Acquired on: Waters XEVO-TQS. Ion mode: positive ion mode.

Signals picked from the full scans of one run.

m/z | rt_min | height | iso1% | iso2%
751.146 | 7.74 | 1.8e7 | - | -
118.305 | 7.74 | 1.7e7 | - | -
149.932 | 7.76 | 1.7e7 | - | -
149.804 | 7.76 | 1.6e7 | - | -
149.868 | 7.76 | 1.6e7 | - | -
150.060 | 7.76 | 1.6e7 | - | -
326.690 | 7.76 | 1.5e7 | - | -
577.684 | 7.76 | 1.3e7 | - | -
533.965 | 7.77 | 2.2e7 | - | -
117.921 | 7.77 | 1.9e7 | - | -
117.793 | 7.77 | 1.7e7 | - | -
665.824 | 7.77 | 1.4e7 | - | -
118.177 | 7.79 | 2.0e7 | - | -
118.113 | 7.79 | 2.0e7 | - | -
117.985 | 7.79 | 2.0e7 | - | -
118.049 | 7.79 | 2.0e7 | - | -
118.241 | 7.79 | 2.0e7 | - | -
750.698 | 7.79 | 1.8e7 | - | -
117.857 | 7.79 | 1.8e7 | - | -
750.762 | 7.79 | 1.7e7 | - | -
326.498 | 7.79 | 1.5e7 | - | -
446.269 | 7.79 | 1.4e7 | - | -
324.385 | 7.79 | 1.4e7 | - | -
343.974 | 7.81 | 1.6e7 | - | -
239.882 | 7.81 | 1.4e7 | - | -
489.733 | 7.83 | 1.3e7 | - | -
161.584 | 7.85 | 1.6e7 | - | -
144.939 | 7.86 | 1.7e7 | - | -
751.018 | 7.86 | 1.7e7 | - | -
359.594 | 7.86 | 1.7e7 | - | -
387.888 | 7.88 | 1.2e7 | - | -
489.925 | 7.90 | 1.9e7 | - | -
750.890 | 7.92 | 1.8e7 | - | -
534.477 | 7.92 | 1.7e7 | - | -
754.346 | 7.92 | 1.5e7 | - | -
754.026 | 7.92 | 1.4e7 | - | -
710.182 | 7.94 | 1.7e7 | - | -
666.464 | 7.94 | 1.5e7 | - | -
322.977 | 7.94 | 1.3e7 | - | -
326.754 | 7.96 | 1.4e7 | - | -
533.709 | 7.96 | 1.4e7 | - | -
753.898 | 7.96 | 1.2e7 | - | -
343.718 | 7.97 | 1.4e7 | - | -
233.608 | 7.99 | 1.9e7 | - | -
162.225 | 7.99 | 1.9e7 | - | -
666.144 | 7.99 | 1.8e7 | - | -
578.452 | 8.01 | 1.9e7 | - | -
578.388 | 8.01 | 1.9e7 | - | -
446.141 | 8.01 | 1.5e7 | - | -
180.855 | 8.03 | 1.7e7 | - | -
180.663 | 8.03 | 1.3e7 | - | -
161.584 | 8.03 | 1.3e7 | - | -
324.961 | 8.05 | 1.8e7 | - | -
326.946 | 8.05 | 1.5e7 | - | -
445.885 | 8.05 | 1.5e7 | - | -
343.782 | 8.05 | 1.4e7 | - | -
326.818 | 8.06 | 1.4e7 | - | -
326.433 | 8.06 | 1.3e7 | - | -
760.619 | 8.06 | 1.3e7 | - | -
324.833 | 8.08 | 2.0e7 | - | -
710.118 | 8.08 | 1.6e7 | - | -
235.848 | 8.10 | 2.1e7 | - | -
446.013 | 8.10 | 1.7e7 | - | -
621.722 | 8.10 | 1.5e7 | - | -
326.690 | 8.10 | 1.4e7 | - | -
446.333 | 8.10 | 1.4e7 | - | -
578.580 | 8.10 | 1.3e7 | - | -
251.213 | 8.12 | 2.6e7 | - | -
533.901 | 8.12 | 2.1e7 | - | -
710.054 | 8.12 | 1.6e7 | - | -
322.785 | 8.12 | 1.6e7 | - | -
751.274 | 8.12 | 1.3e7 | - | -
117.729 | 8.12 | 1.2e7 | - | -
233.864 | 8.14 | 2.3e7 | - | -
233.672 | 8.14 | 2.0e7 | - | -
622.426 | 8.14 | 1.9e7 | - | -
622.362 | 8.14 | 1.8e7 | - | -
445.949 | 8.14 | 1.6e7 | - | -
622.490 | 8.14 | 1.6e7 | - | -
322.721 | 8.14 | 1.5e7 | - | -
322.592 | 8.14 | 1.5e7 | - | -
322.656 | 8.14 | 1.5e7 | - | -
234.184 | 8.14 | 1.5e7 | - | -
533.773 | 8.16 | 1.7e7 | - | -
144.747 | 8.16 | 1.5e7 | - | -
240.138 | 8.16 | 1.5e7 | - | -
685.859 | 8.16 | 1.3e7 | - | -
250.445 | 8.17 | 2.6e7 | - | -
324.897 | 8.17 | 2.0e7 | - | -
490.437 | 8.17 | 1.7e7 | - | -
710.374 | 8.17 | 1.4e7 | - | -
325.089 | 8.17 | 1.4e7 | - | -
622.170 | 8.21 | 2.0e7 | - | -
534.413 | 8.21 | 1.8e7 | - | -
236.040 | 8.21 | 1.8e7 | - | -
709.862 | 8.21 | 1.5e7 | - | -
322.913 | 8.21 | 1.3e7 | - | -
161.649 | 8.23 | 1.9e7 | - | -
534.541 | 8.23 | 1.3e7 | - | -
181.175 | 8.25 | 1.9e7 | - | -
322.977 | 8.25 | 1.4e7 | - | -
577.940 | 8.27 | 2.0e7 | - | -
577.812 | 8.27 | 1.9e7 | - | -
710.246 | 8.27 | 1.6e7 | - | -
117.793 | 8.27 | 1.5e7 | - | -
326.882 | 8.27 | 1.4e7 | - | -
402.291 | 8.27 | 1.4e7 | - | -
240.074 | 8.27 | 1.4e7 | - | -
326.818 | 8.27 | 1.3e7 | - | -
578.196 | 8.28 | 2.2e7 | - | -
578.516 | 8.28 | 1.8e7 | - | -
577.748 | 8.28 | 1.8e7 | - | -
144.683 | 8.28 | 1.6e7 | - | -
402.355 | 8.28 | 1.4e7 | - | -
754.410 | 8.28 | 1.3e7 | - | -
161.777 | 8.30 | 2.0e7 | - | -
180.663 | 8.30 | 1.4e7 | - | -
233.928 | 8.32 | 2.2e7 | - | -
233.736 | 8.32 | 2.1e7 | - | -
754.218 | 8.32 | 1.6e7 | - | -
710.310 | 8.32 | 1.5e7 | - | -
235.976 | 8.34 | 2.2e7 | - | -
233.480 | 8.34 | 1.6e7 | - | -
754.090 | 8.34 | 1.6e7 | - | -
235.464 | 8.34 | 1.4e7 | - | -
709.798 | 8.34 | 1.3e7 | - | -
235.656 | 8.36 | 1.8e7 | - | -
490.309 | 8.36 | 1.8e7 | - | -
234.120 | 8.36 | 1.7e7 | - | -
753.962 | 8.36 | 1.4e7 | - | -
343.718 | 8.36 | 1.4e7 | - | -
240.394 | 8.36 | 1.3e7 | - | -
753.834 | 8.36 | 1.2e7 | - | -
754.538 | 8.36 | 1.2e7 | - | -
578.068 | 8.37 | 2.4e7 | - | -
161.969 | 8.37 | 2.3e7 | - | -
234.056 | 8.37 | 1.9e7 | - | -
150.125 | 8.37 | 1.8e7 | - | -
149.740 | 8.37 | 1.8e7 | - | -
235.592 | 8.37 | 1.7e7 | - | -
578.132 | 8.39 | 2.2e7 | - | -
235.912 | 8.39 | 2.0e7 | - | -
446.397 | 8.39 | 1.4e7 | - | -
334.692 | 8.39 | 1.3e7 | - | -
339.365 | 8.39 | 1.3e7 | - | -
490.117 | 8.41 | 2.0e7 | - | -
666.208 | 8.41 | 1.8e7 | - | -
239.946 | 8.41 | 1.4e7 | - | -
665.696 | 8.41 | 1.2e7 | - | -
233.992 | 8.43 | 2.1e7 | - | -
665.952 | 8.43 | 1.7e7 | - | -
666.016 | 8.43 | 1.7e7 | - | -
402.099 | 8.43 | 1.3e7 | - | -
233.800 | 8.45 | 2.1e7 | - | -
233.544 | 8.45 | 1.8e7 | - | -
621.850 | 8.45 | 1.7e7 | - | -
144.619 | 8.45 | 1.3e7 | - | -
534.221 | 8.47 | 2.2e7 | - | -
534.349 | 8.47 | 2.2e7 | - | -
235.784 | 8.47 | 1.9e7 | - | -
150.189 | 8.47 | 1.8e7 | - | -
144.875 | 8.47 | 1.7e7 | - | -
665.888 | 8.47 | 1.7e7 | - | -
401.907 | 8.47 | 1.2e7 | - | -
534.029 | 8.48 | 2.1e7 | - | -
666.080 | 8.48 | 2.0e7 | - | -
666.272 | 8.48 | 1.9e7 | - | -
534.541 | 8.48 | 1.5e7 | - | -
162.033 | 8.50 | 2.1e7 | - | -
754.410 | 8.50 | 1.4e7 | - | -
164.017 | 8.50 | 1.2e7 | - | -
533.837 | 8.52 | 1.9e7 | - | -
446.333 | 8.52 | 1.4e7 | - | -
685.091 | 8.52 | 1.2e7 | - | -
751.210 | 8.52 | 1.1e7 | - | -
150.381 | 8.52 | 1.0e7 | - | -
150.060 | 8.54 | 1.8e7 | - | -
490.501 | 8.54 | 1.3e7 | - | -
326.690 | 8.54 | 1.2e7 | - | -
750.570 | 8.54 | 1.2e7 | - | -
235.528 | 8.56 | 1.7e7 | - | -
402.035 | 8.56 | 1.3e7 | - | -
489.989 | 8.57 | 2.0e7 | - | -
236.104 | 8.57 | 1.7e7 | - | -
149.676 | 8.57 | 1.3e7 | - | -
402.099 | 8.59 | 1.4e7 | - | -
710.438 | 8.61 | 1.5e7 | - | -
180.599 | 8.61 | 1.3e7 | - | -
753.834 | 8.61 | 1.3e7 | - | -
666.528 | 8.61 | 1.3e7 | - | -
163.825 | 8.61 | 1.2e7 | - | -
163.953 | 8.61 | 1.1e7 | - | -
489.861 | 8.63 | 1.8e7 | - | -
181.111 | 8.63 | 1.8e7 | - | -
490.373 | 8.63 | 1.7e7 | - | -
457.727 | 8.63 | 1.4e7 | - | -
685.155 | 8.63 | 1.2e7 | - | -
515.338 | 8.63 | 1.2e7 | - | -
515.210 | 8.63 | 1.2e7 | - | -
515.274 | 8.63 | 1.1e7 | - | -
490.181 | 8.65 | 2.0e7 | - | -
621.786 | 8.65 | 1.7e7 | - | -
489.797 | 8.65 | 1.7e7 | - | -
709.925 | 8.65 | 1.5e7 | - | -
489.733 | 8.65 | 1.4e7 | - | -
149.996 | 8.67 | 2.0e7 | - | -
621.978 | 8.67 | 1.9e7 | - | -
150.253 | 8.67 | 1.9e7 | - | -
149.868 | 8.67 | 1.7e7 | - | -
388.400 | 8.67 | 1.4e7 | - | -
622.618 | 8.67 | 1.1e7 | - | -
163.889 | 8.67 | 1.1e7 | - | -
490.053 | 8.68 | 2.0e7 | - | -
149.932 | 8.68 | 1.7e7 | - | -
534.285 | 8.70 | 2.3e7 | - | -
534.157 | 8.70 | 2.2e7 | - | -
709.990 | 8.70 | 1.6e7 | - | -
665.760 | 8.70 | 1.5e7 | - | -
150.317 | 8.72 | 1.6e7 | - | -
753.898 | 8.72 | 1.6e7 | - | -
666.464 | 8.72 | 1.5e7 | - | -
533.709 | 8.72 | 1.5e7 | - | -
754.282 | 8.72 | 1.5e7 | - | -
754.346 | 8.72 | 1.4e7 | - | -
750.634 | 8.72 | 1.3e7 | - | -
709.733 | 8.72 | 1.2e7 | - | -
685.219 | 8.72 | 9.8e6 | - | -
149.804 | 8.74 | 1.5e7 | - | -
240.074 | 8.74 | 1.4e7 | - | -
710.502 | 8.74 | 1.2e7 | - | -
326.754 | 8.74 | 1.1e7 | - | -
239.882 | 8.74 | 1.1e7 | - | -
534.093 | 8.77 | 2.1e7 | - | -
754.154 | 8.77 | 1.8e7 | - | -
402.163 | 8.77 | 1.4e7 | - | -
754.538 | 8.77 | 1.2e7 | - | -
233.416 | 8.77 | 1.1e7 | - | -
754.474 | 8.77 | 1.1e7 | - | -
180.727 | 8.79 | 1.6e7 | - | -
753.770 | 8.79 | 1.1e7 | - | -
487.365 | 8.79 | 1.1e7 | - | -
402.419 | 8.79 | 1.1e7 | - | -
621.658 | 8.79 | 1.1e7 | - | -
622.106 | 8.81 | 2.1e7 | - | -
622.042 | 8.81 | 1.9e7 | - | -
181.303 | 8.81 | 1.5e7 | - | -
163.889 | 8.81 | 1.2e7 | - | -
401.971 | 8.83 | 1.4e7 | - | -
388.464 | 8.83 | 1.3e7 | - | -
490.565 | 8.83 | 1.1e7 | - | -
161.905 | 8.85 | 2.1e7 | - | -
161.841 | 8.85 | 2.1e7 | - | -
161.713 | 8.85 | 1.9e7 | - | -
621.914 | 8.85 | 1.8e7 | - | -
666.400 | 8.85 | 1.6e7 | - | -
445.885 | 8.85 | 1.5e7 | - | -
387.888 | 8.85 | 1.2e7 | - | -
487.429 | 8.85 | 1.1e7 | - | -
578.004 | 8.87 | 2.1e7 | - | -
178.550 | 8.87 | 2.1e7 | - | -
162.161 | 8.87 | 2.0e7 | - | -
490.245 | 8.87 | 1.9e7 | - | -
163.953 | 8.87 | 1.2e7 | - | -
797.999 | 8.87 | 1.1e7 | - | -
446.205 | 8.88 | 1.6e7 | - | -
446.269 | 8.88 | 1.5e7 | - | -
750.698 | 8.88 | 1.4e7 | - | -
150.381 | 8.88 | 1.3e7 | - | -
578.580 | 8.88 | 1.2e7 | - | -
446.461 | 8.88 | 1.2e7 | - | -
577.876 | 8.90 | 2.0e7 | - | -
326.433 | 8.90 | 1.2e7 | - | -
750.634 | 8.90 | 1.1e7 | - | -
798.191 | 8.90 | 1.0e7 | - | -
326.882 | 8.92 | 1.3e7 | - | -
798.127 | 8.92 | 1.1e7 | - | -
178.614 | 8.94 | 2.5e7 | - | -
179.318 | 8.94 | 2.3e7 | - | -
181.047 | 8.94 | 2.0e7 | - | -
180.919 | 8.94 | 2.0e7 | - | -
180.791 | 8.94 | 1.9e7 | - | -
180.983 | 8.94 | 1.9e7 | - | -
181.239 | 8.94 | 1.6e7 | - | -
180.663 | 8.94 | 1.5e7 | - | -
326.818 | 8.96 | 1.2e7 | - | -
578.260 | 8.98 | 2.3e7 | - | -
235.720 | 8.98 | 1.9e7 | - | -
253.197 | 8.99 | 2.4e7 | - | -
622.298 | 8.99 | 2.0e7 | - | -
622.554 | 8.99 | 1.6e7 | - | -
305.628 | 9.03 | 1.4e7 | - | -
578.324 | 9.05 | 2.2e7 | - | -
236.168 | 9.05 | 1.4e7 | - | -
343.718 | 9.07 | 1.3e7 | - | -
322.592 | 9.08 | 1.5e7 | - | -
144.747 | 9.08 | 1.3e7 | - | -
253.261 | 9.12 | 1.9e7 | - | -
750.762 | 9.12 | 1.4e7 | - | -
324.705 | 9.14 | 2.0e7 | - | -
324.769 | 9.14 | 2.0e7 | - | -
324.577 | 9.16 | 1.9e7 | - | -
325.025 | 9.16 | 1.8e7 | - | -
324.449 | 9.16 | 1.7e7 | - | -
322.656 | 9.16 | 1.5e7 | - | -
252.493 | 9.18 | 2.8e7 | - | -
324.641 | 9.18 | 2.0e7 | - | -
324.513 | 9.18 | 1.8e7 | - | -
343.846 | 9.18 | 1.7e7 | - | -
326.561 | 9.18 | 1.6e7 | - | -
326.433 | 9.18 | 1.6e7 | - | -
322.849 | 9.18 | 1.5e7 | - | -
610.585 | 9.19 | 2.4e7 | - | -
611.097 | 9.19 | 2.2e7 | - | -
609.433 | 9.19 | 2.1e7 | - | -
611.609 | 9.19 | 2.0e7 | - | -
611.865 | 9.19 | 1.9e7 | - | -
611.737 | 9.19 | 1.6e7 | - | -
339.365 | 9.19 | 1.6e7 | - | -
612.185 | 9.19 | 1.6e7 | - | -
339.877 | 9.21 | 2.5e7 | - | -
611.161 | 9.21 | 2.0e7 | - | -
359.594 | 9.21 | 1.9e7 | - | -
611.929 | 9.21 | 1.8e7 | - | -
611.481 | 9.21 | 1.7e7 | - | -
326.626 | 9.21 | 1.7e7 | - | -
612.121 | 9.21 | 1.7e7 | - | -
611.353 | 9.23 | 2.1e7 | - | -
611.801 | 9.23 | 1.7e7 | - | -
339.685 | 9.25 | 2.5e7 | - | -
611.993 | 9.25 | 1.9e7 | - | -
341.413 | 9.27 | 2.7e7 | - | -
687.523 | 9.27 | 2.6e7 | - | -
687.459 | 9.27 | 2.5e7 | - | -
339.557 | 9.27 | 2.3e7 | - | -
687.715 | 9.27 | 2.2e7 | - | -
688.035 | 9.27 | 2.1e7 | - | -
387.888 | 9.27 | 1.5e7 | - | -
339.749 | 9.28 | 2.6e7 | - | -
687.971 | 9.28 | 2.4e7 | - | -
687.843 | 9.28 | 2.3e7 | - | -
687.587 | 9.28 | 2.2e7 | - | -
688.099 | 9.28 | 2.2e7 | - | -
687.651 | 9.28 | 2.1e7 | - | -
687.779 | 9.28 | 2.1e7 | - | -
688.227 | 9.28 | 2.0e7 | - | -
387.952 | 9.28 | 1.9e7 | - | -
342.053 | 9.30 | 2.7e7 | - | -
339.813 | 9.30 | 2.5e7 | - | -
339.621 | 9.30 | 2.4e7 | - | -
339.941 | 9.30 | 2.2e7 | - | -
388.272 | 9.32 | 2.4e7 | - | -
339.493 | 9.32 | 2.3e7 | - | -
459.775 | 9.32 | 2.1e7 | - | -
388.400 | 9.32 | 2.0e7 | - | -
341.349 | 9.34 | 2.2e7 | - | -
487.813 | 9.34 | 2.2e7 | - | -
388.080 | 9.34 | 2.1e7 | - | -
800.367 | 9.36 | 2.9e7 | - | -
762.475 | 9.36 | 2.8e7 | - | -
800.303 | 9.36 | 2.8e7 | - | -
800.751 | 9.36 | 2.7e7 | - | -
800.431 | 9.36 | 2.6e7 | - | -
800.559 | 9.36 | 2.6e7 | - | -
800.239 | 9.36 | 2.6e7 | - | -
800.623 | 9.36 | 2.6e7 | - | -
516.362 | 9.36 | 2.5e7 | - | -
516.298 | 9.36 | 2.5e7 | - | -
801.071 | 9.36 | 2.4e7 | - | -
800.687 | 9.36 | 2.4e7 | - | -
801.135 | 9.36 | 2.3e7 | - | -
516.618 | 9.36 | 2.2e7 | - | -
340.005 | 9.36 | 2.2e7 | - | -
762.795 | 9.36 | 2.2e7 | - | -
801.199 | 9.36 | 2.2e7 | - | -
762.731 | 9.36 | 2.1e7 | - | -
267.474 | 9.36 | 2.0e7 | - | -
762.859 | 9.36 | 2.0e7 | - | -
762.539 | 9.38 | 2.6e7 | - | -
798.383 | 9.38 | 2.5e7 | - | -
516.554 | 9.38 | 2.5e7 | - | -
516.234 | 9.38 | 2.4e7 | - | -
342.117 | 9.38 | 2.4e7 | - | -
800.495 | 9.39 | 2.5e7 | - | -
800.815 | 9.39 | 2.5e7 | - | -
762.603 | 9.39 | 2.2e7 | - | -
800.879 | 9.41 | 2.5e7 | - | -
800.943 | 9.41 | 2.3e7 | - | -
270.226 | 9.43 | 2.0e7 | - | -
831.218 | 9.47 | 2.4e7 | - | -
836.146 | 9.52 | 2.5e7 | - | -
358.761 | 9.52 | 2.1e7 | - | -
358.441 | 9.52 | 1.9e7 | - | -
835.890 | 9.54 | 2.8e7 | - | -
836.274 | 9.54 | 2.1e7 | - | -
836.338 | 9.54 | 2.0e7 | - | -
358.569 | 9.54 | 1.9e7 | - | -
836.210 | 9.56 | 2.4e7 | - | -
178.742 | 9.61 | 1.9e7 | - | -
358.505 | 9.61 | 1.8e7 | - | -
358.825 | 9.65 | 1.7e7 | - | -
